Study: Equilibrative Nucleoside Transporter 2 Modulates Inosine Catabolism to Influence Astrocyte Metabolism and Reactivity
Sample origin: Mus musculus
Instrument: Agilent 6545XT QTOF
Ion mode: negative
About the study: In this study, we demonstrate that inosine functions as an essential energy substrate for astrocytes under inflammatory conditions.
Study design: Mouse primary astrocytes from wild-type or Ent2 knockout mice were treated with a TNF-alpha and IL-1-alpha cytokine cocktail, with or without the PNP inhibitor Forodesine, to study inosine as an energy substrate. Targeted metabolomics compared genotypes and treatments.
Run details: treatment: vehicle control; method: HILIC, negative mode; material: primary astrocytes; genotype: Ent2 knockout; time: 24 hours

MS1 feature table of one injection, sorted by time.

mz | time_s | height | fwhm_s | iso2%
87.0 | 11 | 2.4e2 | 3 | -
283.3 | 12 | 2.7e2 | 5 | -
131.0 | 12 | 2.2e2 | 5 | -
234.0 | 15 | 3.8e2 | 37 | -
69.0 | 15 | 3.7e2 | 3 | -
231.0 | 17 | 3.2e2 | 11 | -
99.0 | 28 | 3.6e2 | 12 | -
69.0 | 29 | 3.3e2 | 4 | -
131.0 | 34 | 2.8e2 | 10 | -
117.0 | 36 | 2.9e2 | 3 | -
87.0 | 37 | 3.3e2 | 5 | -
69.0 | 41 | 2.9e2 | 5 | -
78.9 | 43 | 2.7e2 | 3 | -
194.9 | 43 | 2.6e2 | 6 | -
231.0 | 44 | 3.2e2 | 8 | -
311.2 | 50 | 3.7e2 | 2 | -
324.8 | 61 | 3.2e2 | 11 | -
113.0 | 62 | 3.8e2 | 3 | -
87.0 | 83 | 2.6e2 | 3 | -
171.1 | 85 | 3.4e2 | 5 | -
217.0 | 90 | 2.9e2 | 7 | -
71.0 | 92 | 3.5e2 | 7 | -
261.0 | 92 | 3.0e2 | 6 | -
115.0 | 92 | 2.7e2 | 4 | -
355.0 | 92 | 3.7e2 | 4 | -
217.0 | 94 | 3.1e2 | 17 | -
165.0 | 96 | 3.0e2 | 7 | -
339.0 | 97 | 2.6e2 | 7 | -
146.0 | 101 | 2.8e2 | 5 | -
173.0 | 108 | 3.2e2 | 2 | -
129.1 | 110 | 3.6e2 | 10 | -
97.0 | 126 | 3.3e2 | 2 | -
203.0 | 127 | 3.4e2 | 3 | -
162.8 | 129 | 3.4e2 | 7 | -
103.0 | 129 | 3.3e2 | 8 | -
203.1 | 137 | 3.0e2 | 5 | -
154.9 | 142 | 3.1e2 | 7 | -
329.1 | 143 | 3.0e2 | 2 | -
199.0 | 151 | 3.6e2 | 7 | -
108.0 | 151 | 3.3e2 | 3 | -
74.0 | 155 | 3.7e2 | 3 | -
154.9 | 157 | 3.3e2 | 11 | -
73.0 | 163 | 3.0e2 | 3 | -
287.0 | 165 | 3.3e2 | 5 | -
287.0 | 172 | 3.4e2 | 4 | -
257.9 | 174 | 2.9e2 | 7 | -
154.9 | 177 | 3.3e2 | 8 | -
85.0 | 177 | 3.6e2 | 4 | -
287.0 | 181 | 3.4e2 | 9 | -
81.0 | 181 | 2.9e2 | 2 | -
197.0 | 190 | 2.9e2 | 4 | -
173.0 | 191 | 3.3e2 | 7 | -
744.8 | 196 | 3.8e2 | 5 | -
842.7 | 197 | 3.7e2 | 3 | -
854.7 | 197 | 3.4e2 | 3 | -
903.7 | 197 | 3.3e2 | 3 | -
940.7 | 197 | 3.0e2 | 2 | -
805.7 | 197 | 3.0e2 | 2 | -
953.7 | 198 | 3.8e2 | 2 | -
952.7 | 198 | 3.7e2 | 3 | -
885.8 | 198 | 3.6e2 | 15 | -
589.8 | 198 | 3.3e2 | 10 | -
1177.7 | 199 | 3.6e2 | 18 | -
409.9 | 199 | 3.4e2 | 9 | -
1001.7 | 199 | 3.3e2 | 2 | -
592.8 | 200 | 3.1e2 | 5 | -
689.8 | 200 | 3.5e2 | 9 | -
1180.7 | 201 | 3.7e2 | 18 | -
961.8 | 203 | 2.3e2 | 4 | -
749.8 | 204 | 3.4e2 | 17 | -
651.9 | 204 | 3.7e2 | 7 | -
1275.7 | 204 | 3.3e2 | 12 | -
1374.6 | 204 | 2.9e2 | 2 | -
1108.7 | 205 | 3.4e2 | 13 | -
1179.7 | 205 | 2.9e2 | 13 | -
1284.7 | 208 | 3.5e2 | 13 | -
1011.8 | 208 | 3.2e2 | 9 | -
1256.7 | 208 | 3.3e2 | 15 | -
1060.7 | 208 | 2.8e2 | 6 | -
847.8 | 209 | 2.9e2 | 9 | -
1157.7 | 210 | 3.5e2 | 13 | -
1333.7 | 211 | 3.8e2 | 14 | -
1040.3 | 211 | 3.2e2 | 14 | -
1286.7 | 211 | 2.7e2 | 9 | -
991.8 | 211 | 3.6e2 | 13 | -
1304.7 | 211 | 3.0e2 | 9 | -
989.8 | 211 | 3.0e2 | 12 | -
1138.3 | 211 | 2.5e2 | 4 | -
1335.7 | 212 | 3.1e2 | 11 | -
1206.7 | 212 | 3.5e2 | 14 | -
1089.3 | 213 | 3.1e2 | 6 | -
118.1 | 214 | 3.8e2 | 3 | -
1236.2 | 214 | 3.2e2 | 8 | -
1060.7 | 214 | 2.7e2 | 3 | -
1238.7 | 216 | 3.7e2 | 12 | -
1332.7 | 216 | 3.1e2 | 11 | -
1188.7 | 216 | 2.5e2 | 4 | -
1160.7 | 220 | 2.9e2 | 3 | -
130.1 | 220 | 3.7e2 | 4 | -
1062.7 | 221 | 3.8e2 | 4 | -
1218.8 | 221 | 3.1e2 | 3 | -
1173.0 | 224 | 3.8e2 | 2 | -
1034.0 | 224 | 3.0e2 | 2 | -
756.0 | 224 | 3.3e2 | 3 | -
1247.0 | 224 | 3.2e2 | 2 | -
1231.0 | 225 | 3.1e2 | 2 | -
1051.0 | 225 | 3.6e2 | 2 | -
936.0 | 225 | 2.7e2 | 2 | -
1305.0 | 225 | 2.6e2 | 2 | -
646.9 | 228 | 3.1e2 | 2 | -
556.9 | 228 | 2.8e2 | 4 | -
217.0 | 229 | 2.9e2 | 8 | -
205.0 | 230 | 2.6e2 | 4 | -
115.0 | 232 | 3.4e2 | 10 | -
195.1 | 233 | 3.3e2 | 3 | -
318.9 | 233 | 3.1e2 | 5 | -
334.9 | 234 | 3.1e2 | 4 | -
227.1 | 239 | 2.8e2 | 3 | -
128.0 | 240 | 3.8e2 | 6 | -
154.9 | 247 | 3.3e2 | 9 | -
197.0 | 248 | 3.3e2 | 3 | -
168.0 | 249 | 3.4e2 | 4 | -
173.0 | 249 | 3.1e2 | 8 | -
154.9 | 260 | 2.5e2 | 2 | -
173.0 | 266 | 3.6e2 | 10 | -
443.1 | 269 | 3.6e2 | 2 | -
331.1 | 272 | 3.7e2 | 2 | -
181.1 | 281 | 3.2e2 | 3 | -
110.1 | 281 | 3.8e2 | 5 | -
116.1 | 283 | 3.8e2 | 3 | -
272.1 | 287 | 2.9e2 | 2 | -
116.9 | 292 | 3.0e2 | 4 | -
66.0 | 298 | 2.7e2 | 6 | -
78.0 | 306 | 3.5e2 | 15 | -
66.0 | 310 | 3.4e2 | 5 | -
613.1 | 315 | 2.7e2 | 2 | -
87.0 | 318 | 3.6e2 | 2 | -
136.9 | 323 | 3.8e2 | 5 | -
338.9 | 327 | 3.5e2 | 5 | -
234.0 | 335 | 3.0e2 | 3 | -
255.2 | 336 | 3.7e2 | 11 | -
73.0 | 338 | 3.2e2 | 2 | -
173.0 | 341 | 3.2e2 | 2 | -
280.0 | 344 | 3.8e2 | 4 | -
123.0 | 344 | 3.7e2 | 5 | -
67.0 | 345 | 3.3e2 | 7 | -
296.0 | 345 | 3.1e2 | 3 | -
165.0 | 350 | 3.5e2 | 6 | -
155.0 | 351 | 3.8e2 | 12 | -
66.0 | 351 | 3.1e2 | 5 | -
176.9 | 351 | 3.1e2 | 3 | -
641.9 | 354 | 3.6e2 | 2 | -
134.0 | 355 | 2.9e2 | 3 | -
625.9 | 355 | 3.0e2 | 4 | -
273.0 | 360 | 2.8e2 | 6 | -
112.0 | 361 | 3.5e2 | 11 | -
131.1 | 362 | 3.5e2 | 6 | -
78.0 | 363 | 3.5e2 | 18 | -
234.0 | 367 | 3.7e2 | 17 | -
62.0 | 368 | 3.3e2 | 5 | -
197.0 | 368 | 3.4e2 | 9 | -
136.9 | 369 | 3.2e2 | 6 | -
669.1 | 374 | 3.6e2 | 2 | -
338.0 | 374 | 2.7e2 | 2 | -
671.1 | 375 | 3.0e2 | 2 | -
99.9 | 379 | 2.8e2 | 3 | -
232.9 | 380 | 2.6e2 | 3 | -
192.0 | 383 | 2.8e2 | 3 | -
164.0 | 390 | 2.8e2 | 3 | -
99.9 | 394 | 2.9e2 | 3 | -
417.1 | 395 | 2.5e2 | 2 | -
195.9 | 399 | 3.3e2 | 9 | -
159.1 | 404 | 2.9e2 | 5 | -
175.0 | 407 | 2.8e2 | 9 | -
417.1 | 407 | 2.4e2 | 5 | -
157.0 | 410 | 3.1e2 | 7 | -
155.9 | 415 | 3.5e2 | 18 | -
283.3 | 416 | 3.1e2 | 5 | -
179.0 | 416 | 2.9e2 | 8 | -
179.0 | 428 | 3.0e2 | 10 | -
156.9 | 430 | 3.4e2 | 11 | -
80.9 | 434 | 3.1e2 | 6 | -
179.0 | 436 | 3.1e2 | 10 | -
295.0 | 436 | 2.7e2 | 7 | -
417.1 | 438 | 3.3e2 | 3 | -
156.9 | 446 | 3.2e2 | 14 | -
417.1 | 448 | 3.7e2 | 16 | -
258.9 | 448 | 3.2e2 | 15 | -
259.6 | 448 | 3.1e2 | 2 | -
295.0 | 452 | 3.7e2 | 13 | -
164.0 | 453 | 3.6e2 | 12 | -
99.9 | 454 | 2.7e2 | 3 | -
199.0 | 455 | 2.8e2 | 5 | -
1239.6 | 458 | 3.7e2 | 2 | -
258.9 | 461 | 3.3e2 | 12 | -
257.0 | 463 | 3.1e2 | 10 | -
156.9 | 465 | 3.2e2 | 7 | -
195.9 | 465 | 3.1e2 | 5 | -
189.0 | 467 | 2.7e2 | 4 | -
195.9 | 472 | 3.0e2 | 4 | -
477.7 | 472 | 2.7e2 | 3 | -
436.1 | 477 | 3.0e2 | 4 | -
257.0 | 477 | 2.2e2 | 3 | -
189.0 | 478 | 3.5e2 | 8 | -
120.0 | 481 | 3.3e2 | 7 | -
257.0 | 482 | 3.0e2 | 4 | -
179.0 | 482 | 3.7e2 | 43 | -
195.9 | 484 | 3.2e2 | 12 | -
477.7 | 489 | 3.4e2 | 11 | -
80.9 | 491 | 2.9e2 | 5 | -
120.0 | 492 | 3.1e2 | 6 | -
483.7 | 494 | 3.8e2 | 2 | -
195.9 | 499 | 3.5e2 | 15 | -
336.9 | 500 | 2.8e2 | 7 | -
483.7 | 501 | 2.8e2 | 4 | -
179.0 | 503 | 3.4e2 | 18 | -
120.0 | 504 | 3.2e2 | 4 | -
436.1 | 506 | 3.7e2 | 17 | -
303.5 | 508 | 3.2e2 | 6 | -
344.0 | 509 | 2.9e2 | 17 | -
483.7 | 509 | 3.0e2 | 6 | -
120.0 | 515 | 3.2e2 | 6 | -
195.9 | 518 | 2.9e2 | 13 | -
483.4 | 519 | 2.9e2 | 5 | -
120.0 | 523 | 3.0e2 | 2 | -
120.0 | 529 | 3.7e2 | 4 | -
478.1 | 534 | 2.8e2 | 7 | -
195.9 | 535 | 3.3e2 | 7 | -
120.0 | 536 | 3.2e2 | 13 | -
80.9 | 538 | 2.7e2 | 15 | -
255.2 | 546 | 3.6e2 | 25 | -
120.0 | 549 | 2.9e2 | 6 | -
478.1 | 551 | 3.6e2 | 3 | -
426.1 | 551 | 3.5e2 | 7 | -
167.0 | 551 | 3.4e2 | 12 | -
120.0 | 556 | 3.8e2 | 6 | -
484.1 | 560 | 2.6e2 | 3 | -
179.0 | 561 | 3.5e2 | 58 | -
416.1 | 563 | 2.7e2 | 4 | -
233.0 | 563 | 2.5e2 | 6 | -
120.0 | 563 | 3.7e2 | 7 | -
195.9 | 565 | 3.2e2 | 6 | -
516.6 | 566 | 2.5e2 | 5 | -
120.0 | 567 | 3.6e2 | 5 | -
295.0 | 568 | 3.7e2 | 68 | -
301.0 | 570 | 3.3e2 | 7 | -
347.1 | 571 | 3.5e2 | 16 | -
179.0 | 574 | 3.2e2 | 6 | -
416.1 | 576 | 3.0e2 | 13 | -
120.0 | 577 | 3.7e2 | 10 | -
373.1 | 577 | 2.7e2 | 5 | -
469.1 | 578 | 3.8e2 | 3 | -
463.1 | 579 | 3.7e2 | 17 | -
260.1 | 579 | 2.9e2 | 11 | -
80.9 | 581 | 2.9e2 | 8 | -
516.6 | 582 | 2.6e2 | 3 | -
83.0 | 583 | 3.6e2 | 33 | -
478.1 | 583 | 3.8e2 | 29 | -
416.1 | 584 | 3.1e2 | 3 | -
120.0 | 586 | 3.8e2 | 5 | -
347.1 | 592 | 3.0e2 | 15 | -
396.9 | 594 | 3.5e2 | 40 | -
301.0 | 597 | 3.5e2 | 9 | -
347.1 | 598 | 2.7e2 | 11 | -
477.4 | 599 | 3.2e2 | 5 | -
295.0 | 600 | 3.0e2 | 7 | -
416.1 | 601 | 2.8e2 | 6 | -
301.0 | 601 | 2.7e2 | 3 | -
167.0 | 602 | 2.9e2 | 4 | -
234.9 | 602 | 2.7e2 | 6 | -
469.1 | 603 | 3.3e2 | 9 | -
281.1 | 604 | 3.0e2 | 5 | -
80.9 | 604 | 2.9e2 | 8 | -
260.1 | 605 | 2.6e2 | 2 | -
416.1 | 607 | 2.9e2 | 6 | -
167.0 | 609 | 3.1e2 | 4 | -
295.0 | 609 | 2.5e2 | 5 | -
489.7 | 610 | 3.0e2 | 15 | -
516.6 | 611 | 3.3e2 | 26 | -
260.1 | 612 | 3.1e2 | 7 | -
434.1 | 612 | 2.5e2 | 6 | -
234.9 | 612 | 2.7e2 | 4 | -
617.1 | 615 | 2.5e2 | 6 | -
489.4 | 615 | 3.0e2 | 15 | -
295.0 | 618 | 3.2e2 | 5 | -
167.0 | 620 | 3.5e2 | 16 | -
434.1 | 620 | 2.8e2 | 4 | -
80.9 | 621 | 3.2e2 | 4 | -
301.0 | 623 | 3.6e2 | 7 | -
396.9 | 624 | 3.2e2 | 11 | -
233.0 | 624 | 3.0e2 | 3 | -
195.9 | 629 | 2.5e2 | 4 | -
416.1 | 630 | 3.0e2 | 11 | -
489.4 | 630 | 3.4e2 | 7 | -
468.7 | 633 | 3.2e2 | 3 | -
120.0 | 633 | 3.8e2 | 4 | -
617.1 | 633 | 3.1e2 | 4 | -
260.1 | 634 | 2.9e2 | 12 | -
396.9 | 637 | 3.8e2 | 9 | -
301.0 | 637 | 3.0e2 | 7 | -
347.1 | 638 | 3.5e2 | 36 | -
416.1 | 639 | 3.3e2 | 5 | -
463.4 | 640 | 3.7e2 | 2 | -
120.0 | 642 | 3.2e2 | 6 | -
468.7 | 642 | 3.5e2 | 6 | -
167.0 | 643 | 2.9e2 | 9 | -
416.1 | 643 | 3.6e2 | 9 | -
477.4 | 644 | 3.0e2 | 9 | -
463.4 | 645 | 3.5e2 | 5 | -
372.1 | 645 | 2.8e2 | 4 | -
255.2 | 646 | 3.4e2 | 45 | -
517.1 | 646 | 3.3e2 | 6 | -
83.0 | 646 | 3.8e2 | 16 | -
281.1 | 646 | 2.4e2 | 6 | -
260.1 | 647 | 3.7e2 | 12 | -
434.1 | 647 | 2.6e2 | 3 | -
301.0 | 648 | 3.3e2 | 12 | -
233.0 | 649 | 2.9e2 | 5 | -
163.1 | 652 | 2.6e2 | 5 | -
469.4 | 652 | 3.5e2 | 4 | -
347.1 | 654 | 3.6e2 | 6 | -
508.1 | 656 | 3.0e2 | 5 | -
373.1 | 657 | 2.6e2 | 4 | -
416.1 | 659 | 3.1e2 | 5 | -
85.0 | 661 | 3.5e2 | 9 | -
477.4 | 661 | 3.3e2 | 5 | -
508.1 | 661 | 2.8e2 | 5 | -
489.1 | 661 | 2.8e2 | 3 | -
260.1 | 664 | 3.6e2 | 6 | -
467.0 | 665 | 3.4e2 | 9 | -
463.4 | 667 | 3.3e2 | 9 | -
469.4 | 668 | 3.0e2 | 6 | -
237.6 | 669 | 2.7e2 | 4 | -
233.0 | 671 | 3.3e2 | 17 | -
179.0 | 672 | 3.2e2 | 32 | -
477.4 | 673 | 2.9e2 | 8 | -
83.0 | 674 | 2.7e2 | 3 | -
360.9 | 676 | 2.7e2 | 5 | -
373.1 | 678 | 2.9e2 | 4 | -
237.6 | 680 | 3.3e2 | 9 | -
484.4 | 681 | 2.6e2 | 5 | -
165.0 | 681 | 2.9e2 | 4 | -
425.6 | 681 | 2.9e2 | 6 | -
97.0 | 682 | 3.2e2 | 6 | -
247.1 | 684 | 3.7e2 | 14 | -
256.1 | 684 | 3.2e2 | 11 | -
304.0 | 685 | 2.4e2 | 5 | -
391.1 | 686 | 3.4e2 | 21 | -
717.1 | 687 | 3.1e2 | 11 | -
456.0 | 687 | 2.9e2 | 4 | -
419.1 | 688 | 3.1e2 | 9 | -
544.4 | 689 | 3.2e2 | 10 | -
617.5 | 689 | 3.4e2 | 3 | -
404.1 | 690 | 3.8e2 | 25 | -
156.9 | 690 | 3.2e2 | 8 | -
623.1 | 690 | 3.1e2 | 5 | -
622.8 | 690 | 2.6e2 | 8 | -
475.1 | 690 | 2.3e2 | 3 | -
462.6 | 691 | 3.1e2 | 9 | -
80.9 | 693 | 3.0e2 | 13 | -
634.1 | 694 | 3.2e2 | 16 | -
483.1 | 694 | 3.7e2 | 25 | -
256.1 | 694 | 3.1e2 | 10 | -
281.5 | 695 | 3.5e2 | 12 | -
474.7 | 695 | 2.7e2 | 4 | -
525.6 | 696 | 3.6e2 | 50 | -
373.1 | 696 | 2.9e2 | 16 | -
199.0 | 697 | 3.2e2 | 4 | -
247.1 | 698 | 3.3e2 | 12 | -
544.4 | 698 | 3.2e2 | 5 | -
372.1 | 700 | 3.8e2 | 24 | -
281.1 | 702 | 3.7e2 | 8 | -
329.1 | 703 | 2.4e2 | 4 | -
79.0 | 703 | 3.7e2 | 22 | -
717.1 | 704 | 3.3e2 | 9 | -
483.1 | 706 | 3.6e2 | 5 | -
372.1 | 707 | 3.6e2 | 4 | -
434.1 | 707 | 3.1e2 | 12 | -
544.4 | 707 | 2.9e2 | 5 | -
451.6 | 709 | 3.1e2 | 7 | -
617.4 | 709 | 3.6e2 | 4 | -
80.9 | 709 | 3.2e2 | 18 | -
467.3 | 712 | 3.0e2 | 4 | -
281.5 | 712 | 2.8e2 | 5 | -
372.1 | 715 | 2.3e2 | 2 | -
483.1 | 716 | 3.3e2 | 5 | -
717.1 | 716 | 2.9e2 | 5 | -
372.1 | 720 | 2.7e2 | 4 | -
260.1 | 723 | 3.3e2 | 5 | -
484.4 | 724 | 2.9e2 | 4 | -
80.9 | 734 | 3.3e2 | 12 | -
416.1 | 734 | 3.2e2 | 9 | -
617.1 | 734 | 3.3e2 | 12 | -
73.0 | 736 | 3.0e2 | 5 | -
303.5 | 739 | 2.6e2 | 3 | -
617.1 | 740 | 3.3e2 | 6 | -
469.1 | 742 | 3.6e2 | 12 | -
265.1 | 742 | 2.9e2 | 4 | -
73.0 | 744 | 2.9e2 | 3 | -
69.0 | 747 | 2.7e2 | 4 | -
